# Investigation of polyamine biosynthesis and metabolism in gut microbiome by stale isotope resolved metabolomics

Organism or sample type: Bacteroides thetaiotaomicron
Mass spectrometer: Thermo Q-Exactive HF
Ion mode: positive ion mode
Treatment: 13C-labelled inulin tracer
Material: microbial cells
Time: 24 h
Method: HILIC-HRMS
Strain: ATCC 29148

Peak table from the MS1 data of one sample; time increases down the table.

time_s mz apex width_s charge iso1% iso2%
110 359.315 8.0e5 15 - - -
110 353.266 6.7e5 14 1 22 -
110 327.337 5.4e5 14 1 23 -
110 253.164 2.6e5 15 - - -
110 542.670 2.5e5 15 - - -
110 382.301 2.2e5 14 - - -
110 324.216 1.1e6 14 1 23 -
110 476.358 8.3e5 22 1 28 -
110 375.321 3.8e5 13 - - -
110 462.378 3.3e5 20 - - -
110 336.567 3.0e5 16 - - -
110 456.792 3.0e5 14 - - -
110 419.774 2.9e5 17 2 57 -
110 358.339 2.5e5 13 - - -
110 285.298 2.3e5 12 - - -
111 571.686 2.4e5 13 - - -
112 376.342 2.0e6 14 1 24 -
112 348.310 1.1e6 12 1 23 -
112 331.284 7.5e5 13 1 21 -
112 283.282 6.9e5 13 - - -
112 283.263 3.9e5 13 - - -
112 512.985 3.8e5 10 - - -
112 388.342 2.8e5 16 - - -
112 600.393 2.4e5 18 - - -
112 252.166 7.4e5 19 2 27 -
112 239.139 5.7e5 71 - - -
112 434.347 4.5e5 19 - - -
112 293.692 3.7e5 12 - - -
113 322.211 1.2e6 20 2 38 -
113 284.294 9.7e5 13 - - -
113 172.133 5.7e5 14 - - -
113 280.263 5.3e5 13 - - -
113 412.145 4.5e5 13 - - -
113 343.284 4.3e5 14 - - -
113 473.263 3.5e5 13 - - -
113 542.336 3.1e5 16 - - -
113 557.011 2.6e5 14 - - -
113 417.320 2.5e5 18 - - -
114 374.362 3.7e5 15 - - -
114 256.263 8.6e5 12 - - -
